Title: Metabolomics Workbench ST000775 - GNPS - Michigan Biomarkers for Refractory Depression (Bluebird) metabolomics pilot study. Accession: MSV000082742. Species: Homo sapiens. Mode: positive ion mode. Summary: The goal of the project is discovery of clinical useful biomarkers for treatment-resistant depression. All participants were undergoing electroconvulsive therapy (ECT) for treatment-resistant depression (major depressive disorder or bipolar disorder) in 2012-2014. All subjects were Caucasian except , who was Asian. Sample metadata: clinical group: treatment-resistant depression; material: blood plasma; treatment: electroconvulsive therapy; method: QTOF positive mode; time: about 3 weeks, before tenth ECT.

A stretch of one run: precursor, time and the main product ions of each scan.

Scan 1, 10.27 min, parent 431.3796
#mz;Relative
116.9679;0.22
134.9774;0.04
165.0904;0.03
166.0926;0.03
167.1001;0.01
192.1106;0.01
195.0356;0.79
237.0834;1.00
431.3771;0.41

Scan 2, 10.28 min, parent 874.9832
#mz;Relative
261.2212;0.04
262.2255;0.04
263.2365;0.07
264.2407;0.05
313.2740;0.04
314.2777;0.03
573.4876;0.15
574.4896;0.42
575.4965;0.73
576.5032;0.97
577.5067;1.00
578.5201;0.28
579.5231;0.30
599.5023;0.30
600.5051;0.82
601.5079;0.94
602.5219;0.29
603.5243;0.35
605.5374;0.03
839.7375;0.15
857.7466;0.85
871.9715;0.08

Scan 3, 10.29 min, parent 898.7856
#mz;Relative
245.2261;0.05
261.2212;0.07
263.2369;0.13
265.2524;0.07
319.2632;0.04
337.2735;0.08
339.2891;0.10
525.4648;0.04
575.5020;0.08
599.4982;0.94
601.5132;0.99
602.5504;0.05
602.9167;0.05
603.1234;0.09
603.5281;0.37
617.5119;0.04
625.5164;0.07
627.5323;0.05
863.7465;0.18
881.7529;1.00
895.9030;0.08
898.7778;0.65

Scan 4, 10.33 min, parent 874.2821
#mz;Relative
261.2224;0.05
262.2259;0.03
263.2378;0.04
313.2749;0.04
339.2892;0.03
573.4890;0.21
574.4921;0.44
575.5025;0.59
576.5070;1.00
577.5146;0.51
578.5228;0.53
579.5264;0.15
599.5042;0.36
600.5076;0.90
601.5130;0.33
602.5228;0.20
603.5272;0.08
604.5371;0.04
838.7347;0.07
839.7425;0.03
856.7485;0.35
857.7520;0.20

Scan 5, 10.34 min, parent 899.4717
#mz;Relative
261.2226;0.07
263.2381;0.07
265.2535;0.05
337.2752;0.05
339.2909;0.08
575.5041;0.17
576.5076;0.21
597.4891;0.08
598.4923;0.11
599.5022;0.93
600.5053;0.85
601.5173;1.00
602.5204;0.88
603.5355;0.45
604.5372;0.51
625.5194;0.17
626.5234;0.26
628.5375;0.05
864.7531;0.17
881.7599;0.18
882.7608;0.90
896.9022;0.08

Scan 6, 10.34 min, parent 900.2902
#mz;Relative
263.2371;0.03
339.2895;0.04
575.5039;0.07
576.5073;0.12
577.5104;0.05
595.8517;0.04
596.8568;0.04
598.4909;0.07
599.5037;0.42
600.5068;0.88
601.5157;0.67
602.5217;1.00
603.5293;0.43
604.5388;0.37
605.5406;0.11
625.5189;0.06
626.5230;0.14
627.5275;0.06
864.7495;0.07
865.7513;0.04
882.7635;0.41
883.7661;0.26

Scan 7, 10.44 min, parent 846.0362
#mz;Relative
151.1459;0.10
161.1350;0.11
252.2705;0.17
369.3626;1.00
369.3930;0.12
546.5687;0.69
547.4789;0.64
548.4523;0.15
548.4813;0.79
549.4810;0.25
549.4966;0.45
550.4843;0.15
573.4736;0.63
574.4678;0.15
575.5101;0.56
599.5216;0.21
600.5069;0.26
601.5191;0.16
787.5937;0.12
827.6928;0.18
828.7327;0.55
828.8253;0.55

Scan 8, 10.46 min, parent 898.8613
#mz;Relative
189.1636;0.01
203.1792;0.06
239.2372;0.01
265.2529;0.02
269.2263;0.07
287.2369;0.10
313.2739;0.08
339.2893;0.07
551.5001;0.12
575.5023;0.07
577.5176;1.00
579.5296;0.09
597.4855;0.04
599.5020;0.35
601.5151;0.14
603.5336;0.04
625.5181;0.38
627.5327;0.02
863.7482;0.02
880.8419;0.01
881.7585;0.27
895.9030;0.03

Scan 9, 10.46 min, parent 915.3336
#mz;Relative
59.0629;0.03
608.8882;0.01
609.8656;0.10
610.8696;0.79
611.8768;0.81
612.8828;0.56
613.8887;0.23
614.8869;0.04
912.3977;0.02
915.3276;1.00

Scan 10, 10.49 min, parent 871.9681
#mz;Relative
250.2565;0.09
551.5103;0.10
572.4632;0.20
572.5566;0.15
572.5820;0.18
573.4719;0.32
573.5022;0.14
574.4841;0.59
574.5903;0.10
575.5007;1.00
576.4894;0.09
576.5096;0.22
597.4783;0.16
598.4934;0.32
598.5854;0.14
599.4981;0.31
599.5422;0.10
600.5153;0.18
600.6243;0.14
601.5219;0.14
854.7367;0.28
854.8240;0.11

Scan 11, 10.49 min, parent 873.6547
#mz;Relative
233.1917;0.02
261.2187;0.02
263.2383;0.03
313.2773;0.02
573.4818;0.12
574.4897;0.25
575.5026;0.61
576.5052;1.00
577.5175;0.15
578.5168;0.12
599.5040;0.27
600.5052;0.64
601.5174;0.18
602.5209;0.18
603.5257;0.03
838.7441;0.03
856.7425;0.42
870.9737;0.02

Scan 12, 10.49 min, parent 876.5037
#mz;Relative
263.2383;0.04
264.2415;0.03
265.2525;0.03
313.2757;0.02
314.2784;0.02
339.2892;0.02
574.4877;0.04
575.5031;0.43
576.5057;0.97
577.5106;0.96
578.5203;0.89
579.5246;0.73
580.5381;0.02
601.5184;0.37
602.5215;1.00
603.5249;0.86
604.5386;0.11
605.5399;0.11
841.7536;0.05
858.7609;0.05
859.7653;0.27
873.9785;0.05

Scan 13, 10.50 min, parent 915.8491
#mz;Relative
59.0635;0.26
609.8662;0.03
610.8723;0.34
611.8782;1.00
612.8854;0.87
613.8903;0.34
614.8931;0.04
905.7529;0.02
912.8646;0.02

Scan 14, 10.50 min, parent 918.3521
#mz;Relative
611.9032;0.05
612.8846;0.32
613.8893;1.00
614.8981;0.32
615.5164;0.03
615.8953;0.04
915.4014;0.03
918.3463;0.68

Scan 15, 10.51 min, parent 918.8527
#mz;Relative
612.8845;0.10
613.8900;1.00
614.8953;0.44
615.8975;0.03

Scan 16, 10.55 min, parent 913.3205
#mz;Relative
563.5018;0.02
565.5151;0.02
589.5150;0.02
591.5295;0.14
592.5353;0.07
603.5276;0.02
607.8492;0.02
608.8564;0.26
609.8637;0.29
610.8702;0.26
611.8738;0.18
612.8848;0.09
613.5152;0.03
613.8881;0.04
614.5184;0.02
625.5159;0.03
626.5139;0.02
894.8609;0.07
895.7799;0.02
895.8571;0.04
896.7718;0.03
913.3187;1.00

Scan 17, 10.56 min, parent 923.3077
#mz;Relative
577.5154;0.01
578.5154;0.02
601.5166;0.01
602.5394;0.01
613.8891;0.01
623.5117;0.01
624.5054;0.01
634.8582;0.01
906.7704;0.01
920.3509;0.01
923.3029;1.00

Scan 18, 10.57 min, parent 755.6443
#mz;Relative
58.0679;0.01
59.0628;0.34
482.4606;0.02
496.4547;0.04
524.4821;0.03
697.6040;0.02
738.6174;0.07
755.6385;1.00

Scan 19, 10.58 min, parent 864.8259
#mz;Relative
549.4849;0.07
551.5007;0.13
562.4913;0.08
563.4995;0.33
564.5043;0.79
565.5088;1.00
566.5210;0.43
567.5229;0.47
575.4995;0.10
576.5019;0.45
577.5083;0.60
578.5204;0.35
579.5215;0.47
589.5206;0.19
590.5186;0.64
591.5232;0.86
592.5356;0.08
593.5456;0.14
603.5306;0.07
604.5292;0.29
605.5355;0.33
847.7607;0.10

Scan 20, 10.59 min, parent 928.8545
#mz;Relative
315.2684;0.06
316.2713;0.05
577.5175;0.18
578.5215;0.45
579.5237;0.39
601.5123;0.08
602.5208;0.05
603.5279;0.20
604.5350;0.33
605.5399;0.35
626.5174;0.14
627.5261;0.30
628.5359;0.55
629.5397;0.66
630.5492;0.18
631.5574;0.28
653.5483;0.08
654.5507;0.37
655.5565;0.45
893.7819;0.11
911.7950;1.00
925.8375;0.06

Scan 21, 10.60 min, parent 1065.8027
#mz;Relative
116.9685;0.05
134.9870;0.02
195.0355;0.97
259.0581;0.01
675.5324;0.02
829.7014;0.02
829.7484;0.02
850.7772;0.02
855.7643;0.03
871.7186;0.11
877.7886;0.02
877.8232;0.02
881.7478;0.01
905.7619;0.02
1048.8959;0.01
1065.7997;1.00

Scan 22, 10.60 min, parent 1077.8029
#mz;Relative
116.9685;0.03
184.0721;0.02
195.0360;0.68
217.0206;0.04
577.4931;0.01
850.7932;0.02
855.7444;0.02
881.7659;0.06
882.7543;0.21
883.7626;1.00
919.7729;0.01
1017.7813;0.03
1060.5791;0.01
1077.7892;0.96

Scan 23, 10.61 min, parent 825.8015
#mz;Relative
239.2365;0.02
523.4713;0.05
524.4746;0.08
551.5024;0.58
552.5054;1.00
579.5294;0.04
580.5374;0.08

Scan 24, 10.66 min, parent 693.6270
#mz;Relative
135.1153;0.02
136.1210;0.02
147.1160;0.03
148.1196;0.02
149.1292;0.02
161.1328;0.02
162.1358;0.02
204.1863;0.01
234.2290;0.02
244.2124;0.02
245.2185;0.02
258.2280;0.02
260.2487;0.02
288.2793;0.02
369.1745;0.01
369.3520;0.31
370.3560;0.92
371.3590;1.00
372.3610;0.48
676.5805;0.02
676.6155;0.02
693.6252;0.55

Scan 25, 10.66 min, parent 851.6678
#mz;Relative
239.2376;0.03
240.2418;0.01
265.2532;0.02
313.2730;0.01
549.4882;0.06
550.4901;0.10
551.5023;0.53
552.5052;0.77
576.6731;0.01
577.5178;0.70
578.5207;1.00
579.5326;0.03
580.5365;0.07
605.5482;0.02
606.5545;0.05
834.7582;0.05
849.0552;0.03

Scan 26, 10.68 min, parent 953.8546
#mz;Relative
313.2549;0.07
341.3020;0.06
603.5351;0.14
604.5376;0.28
605.5486;0.25
606.5489;0.48
625.5188;0.06
626.5227;0.09
628.5352;0.08
630.5585;0.07
631.5607;0.22
632.5676;0.53
651.5331;0.27
652.5334;0.66
653.5457;0.32
654.5496;0.83
655.5699;0.09
656.5703;0.14
679.5693;0.06
680.5654;0.13
936.8055;1.00
950.7830;0.06

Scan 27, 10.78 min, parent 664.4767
#mz;Relative
135.1165;0.02
147.1133;0.03
161.1330;0.04
175.1419;0.01
201.1661;0.01
203.1748;0.01
237.0883;0.02
273.2577;0.01
287.2706;0.03
324.2812;0.01
369.3510;1.00
420.8357;0.02
629.5061;0.03
629.5469;0.07
647.4074;0.02
647.5187;0.04
647.5511;0.08
664.4683;0.13

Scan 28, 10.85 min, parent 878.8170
#mz;Relative
239.2373;0.05
265.2531;0.06
267.2686;0.04
313.2741;0.03
341.3055;0.03
551.5026;0.11
575.6729;0.03
577.5145;0.92
578.5282;0.04
578.7507;0.02
579.0923;0.07
579.5297;1.00
580.5491;0.03
580.9090;0.02
581.1136;0.06
603.6135;0.03
605.5455;0.92
607.1617;0.04
607.5565;0.07
861.7882;0.11
875.9994;0.08
878.8088;0.57

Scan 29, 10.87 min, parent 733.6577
#mz;Relative
59.0627;1.00
184.0709;0.33
203.1740;0.12
233.2291;0.09
369.3489;0.74
371.0694;0.16
420.2113;0.17

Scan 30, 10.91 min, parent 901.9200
#mz;Relative
252.2667;0.03
263.2355;0.02
340.2889;0.02
577.5176;0.02
578.5145;0.03
580.5386;0.02
599.4956;0.04
600.5046;0.09
601.5151;0.45
602.5176;1.00
602.6201;0.20
603.5315;0.27
604.5336;0.59
604.6458;0.02
605.5538;0.02
606.5616;0.02
609.2638;0.02
628.5369;0.03
866.7718;0.05
884.7825;0.18
884.8631;0.08
898.8376;0.02

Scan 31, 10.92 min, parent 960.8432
#mz;Relative
100.1124;0.16
175.0737;0.02
415.3611;0.06
441.3763;0.06
605.5325;0.02
617.4615;0.02
645.5182;0.15
673.4829;0.02
673.5117;0.16
693.6755;0.02
735.2828;0.02
737.6416;1.00
925.7690;0.06
943.7993;0.46
957.7886;0.03

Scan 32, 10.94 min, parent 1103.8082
#mz;Relative
195.0374;0.02
217.0169;0.03
909.7891;1.00
936.5670;0.01
936.8106;0.01
952.7855;0.01
1008.5868;0.03
1008.6241;0.01
1026.6022;0.02
1043.7413;0.02
1068.6611;0.01
1086.6930;0.01
1103.8158;0.54

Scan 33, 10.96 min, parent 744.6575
#mz;Relative
147.1138;0.03
161.1340;0.01
184.0769;0.12
233.2197;0.02
243.2185;0.02
259.2445;0.02
368.2073;0.01
369.3513;1.00
397.3836;0.07
709.5385;0.01

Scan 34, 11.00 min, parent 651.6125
#mz;Relative
81.0716;0.04
135.1169;0.01
147.1166;0.01
161.1332;0.02
163.1472;0.01
175.1469;0.02
189.1658;0.01
203.1824;0.01
215.1784;0.01
219.2083;0.01
229.1962;0.01
237.1833;0.01
243.2096;0.03
257.2267;0.02
259.2447;0.01
287.2744;0.02
301.2881;0.01
349.3151;0.02
363.3261;0.29
369.3512;0.46
375.3291;0.06
651.6064;1.00

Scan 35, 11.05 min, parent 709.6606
#mz;Relative
59.0625;0.33
133.0874;0.01
165.0928;0.01
177.1153;0.02
195.0358;0.03
265.1551;0.01
369.3437;0.02
410.3881;0.01
428.3562;0.01
445.3726;0.01
593.5302;0.01
594.5020;0.03
631.3654;0.01
650.0322;0.01
650.5342;0.01
691.5566;0.01
691.6948;0.02
692.4142;0.02
700.9471;0.05
701.4231;0.01
701.4512;0.01
709.6560;1.00

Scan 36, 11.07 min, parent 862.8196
#mz;Relative
561.5235;0.13
563.5356;0.71
565.5531;0.51
575.5013;0.11
577.5159;0.13
589.5528;0.79
591.5683;0.09
603.5331;0.08
605.5463;0.01
617.5871;0.01
845.7903;0.17
862.8101;1.00

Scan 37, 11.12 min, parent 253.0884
#mz;Relative
59.0634;0.42
88.9383;0.03
114.9525;0.03
116.9690;0.76
134.9786;0.07
150.9551;0.01
152.9887;0.03
193.0049;0.02
195.0370;1.00

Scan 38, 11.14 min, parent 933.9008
#mz;Relative
575.5027;0.19
576.5059;0.28
577.5080;0.02
578.5228;0.07
603.5320;0.41
604.5357;0.69
605.5499;0.15
606.5490;0.28
607.5650;0.04
608.5702;0.05
631.5625;0.38
632.5686;0.69
633.5773;0.55
634.5830;1.00
635.5945;0.27
636.5989;0.54
659.5950;0.16
660.5977;0.43
661.6099;0.03
662.6150;0.07
916.8446;0.08
930.8716;0.05

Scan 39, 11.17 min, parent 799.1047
#mz;Relative
217.0177;0.60
393.0347;0.03
411.0465;1.00
587.0574;0.05
605.0733;0.27
781.0850;0.01
799.1042;0.15

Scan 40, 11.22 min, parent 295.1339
#mz;Relative
59.0630;0.01
88.9372;0.01
114.9536;0.02
116.9686;0.56
134.9791;0.06
152.9889;0.02
195.0363;1.00
196.0396;0.02
237.0834;1.00
295.1372;0.04

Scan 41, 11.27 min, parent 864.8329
#mz;Relative
563.5344;0.42
565.5539;1.00
577.5181;0.17
579.5362;0.05
591.5691;0.79
593.5838;0.03
605.5490;0.08
847.8101;0.20
864.8318;0.78

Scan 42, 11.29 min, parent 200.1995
#mz;Relative
54.9875;0.07
56.9667;0.02
57.0730;0.02
69.0353;0.01
71.0874;0.04
71.9535;0.04
72.0463;0.01
74.0596;0.03
98.9758;1.00
100.0704;0.01
101.0860;0.02
114.0944;0.05
114.1052;0.02
116.9794;0.02
128.1082;0.03
140.0029;0.15
141.0400;0.01
144.1343;0.02
158.9997;0.07
159.0310;0.07
183.0730;0.02
200.2015;0.91

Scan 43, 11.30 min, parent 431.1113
#mz;Relative
116.9686;0.16
134.9776;0.03
152.9876;0.01
165.0910;0.01
195.0357;0.70
237.0830;1.00
371.0465;0.01
431.1125;0.10

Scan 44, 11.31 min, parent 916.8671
#mz;Relative
59.0620;0.07
369.3594;0.07
547.4540;0.04
575.5079;0.05
601.5258;0.16
603.5175;0.05
612.8795;0.11
613.9086;0.07
615.5790;0.09
617.5916;0.72
619.5998;1.00
631.5539;0.06
643.5962;0.50
643.6297;0.13
645.6166;0.30
671.5978;0.05
671.6233;0.13
749.4955;0.06
821.4675;0.08
834.6462;0.04
898.9078;0.05
899.8425;0.28

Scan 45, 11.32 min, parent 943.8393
#mz;Relative
59.0623;0.02
369.3598;0.02
370.3528;0.01
574.4994;0.01
576.4851;0.01
601.5012;0.02
602.5348;0.02
643.5983;0.05
644.6036;0.14
645.6182;0.05
646.5846;0.02
646.6191;0.12
646.6570;0.01
669.6102;0.01
669.6353;0.02
670.6249;0.05
671.6335;0.01
671.6655;0.01
672.5970;0.01
672.6357;0.02
926.8642;0.08
943.8450;1.00

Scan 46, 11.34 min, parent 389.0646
#mz;Relative
116.9681;0.28
134.9776;0.04
152.9890;0.02
195.0360;1.00
329.0052;0.01
371.0535;0.20
389.0645;0.07

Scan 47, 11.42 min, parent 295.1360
#mz;Relative
59.0628;0.02
88.9373;0.01
114.9531;0.01
116.9682;0.54
134.9789;0.07
152.9888;0.02
195.0361;0.98
196.0397;0.03
237.0838;1.00
295.1375;0.04

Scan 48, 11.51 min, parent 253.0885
#mz;Relative
59.0631;0.46
88.9370;0.03
114.9521;0.03
116.9686;0.82
134.9782;0.08
150.9526;0.01
152.9889;0.03
193.0027;0.02
195.0359;1.00
253.0898;0.11

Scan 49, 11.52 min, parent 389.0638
#mz;Relative
116.9685;0.29
134.9783;0.04
152.9900;0.02
195.0360;1.00
329.0065;0.02
371.0547;0.21
389.0646;0.07

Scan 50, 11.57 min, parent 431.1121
#mz;Relative
116.9672;0.18
134.9783;0.04
152.9882;0.01
195.0355;0.72
237.0827;1.00
431.1106;0.09

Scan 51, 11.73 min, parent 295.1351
#mz;Relative
59.0628;0.01
88.9370;0.01
114.9520;0.02
116.9684;0.56
117.9708;0.01
134.9786;0.07
152.9884;0.02
195.0361;0.99
196.0389;0.04
237.0833;1.00
295.1363;0.04

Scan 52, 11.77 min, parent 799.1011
#mz;Relative
217.0177;0.58
393.0344;0.03
411.0463;1.00
587.0627;0.04
605.0699;0.37
799.1022;0.19

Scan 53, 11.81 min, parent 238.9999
#mz;Relative
59.0506;0.04
77.0395;0.05
80.9481;0.10
88.9384;0.04
105.0337;0.20
114.9506;0.03
116.9680;0.61
117.9709;0.24
118.9755;0.05
133.0838;0.02
134.9798;0.05
136.9821;0.04
152.8911;0.04
163.0760;0.34
180.9800;0.10
195.0349;0.05
196.0392;0.22
196.9552;0.02
197.0400;0.55
221.1551;0.02
222.1601;0.02
238.9994;1.00

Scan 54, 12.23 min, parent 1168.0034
#mz;Relative
165.0903;0.01
429.3722;1.00
430.3810;0.02
445.3674;0.33
503.4194;0.05
721.6223;0.01
1167.9938;0.82

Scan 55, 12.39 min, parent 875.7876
#mz;Relative
574.4818;0.01
575.5016;0.08
576.5035;0.16
577.5146;0.06
577.5488;0.01
578.5201;0.13
601.5186;0.07
602.5201;0.14
603.5276;0.01
604.5355;0.02
858.7587;0.02
875.7856;1.00

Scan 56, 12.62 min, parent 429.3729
#mz;Relative
116.9677;0.03
149.0954;0.02
163.1119;0.04
165.0902;0.20
175.1100;0.01
177.0905;0.03
191.1065;0.03
195.0354;0.12
205.1221;0.03
219.1367;0.02
235.0671;0.03
268.9498;0.01
303.2325;0.01
310.9960;0.02
329.0050;0.04
353.0454;0.01
371.0540;0.28
371.1579;0.01
383.3299;0.11
401.3415;0.02
411.3613;0.02
429.3722;1.00

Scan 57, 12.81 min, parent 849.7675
#mz;Relative
59.0624;0.02
195.0331;0.01
549.4857;0.06
550.4905;0.11
551.5022;0.02
552.5049;0.07
575.5065;0.07
576.5044;0.20
577.5184;0.05
578.5212;0.11
603.5233;0.01
604.5221;0.01
604.5405;0.02
685.4512;0.01
685.8226;0.02
745.4606;0.01
791.5996;0.01
832.7808;0.01
849.7653;1.00

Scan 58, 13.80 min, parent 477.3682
#mz;Relative
59.0627;0.43
195.0362;0.25
201.0460;0.05
217.0156;0.17
223.0246;0.15
259.0653;0.06
263.0934;0.05
268.9875;0.05
269.0347;0.09
283.2258;0.11
313.0239;0.06
314.9856;0.07
345.0941;0.08
356.9373;0.08
357.0044;0.07
372.9520;0.14
372.9872;0.08
416.9911;0.19
417.0547;0.63
442.3331;0.05
460.2843;0.16
477.3749;1.00

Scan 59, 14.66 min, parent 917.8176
#mz;Relative
59.0632;0.06
723.4961;0.02
723.6463;0.01
822.4471;0.01
822.4822;0.02
832.5560;0.01
832.5848;0.04
835.6437;0.01
835.6559;0.01
917.8221;1.00

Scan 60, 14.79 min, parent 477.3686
#mz;Relative
59.0629;0.42
195.0351;0.22
217.0176;0.15
223.0301;0.16
254.8973;0.10
259.0678;0.09
283.2323;0.08
298.8881;0.06
303.0431;0.09
313.0305;0.10
314.9850;0.11
345.0982;0.13
356.9268;0.13
356.9989;0.14
372.9419;0.12
398.9718;0.12
416.9745;0.11
416.9940;0.07
417.0517;0.63
417.1579;0.11
460.2842;0.11
477.3693;1.00
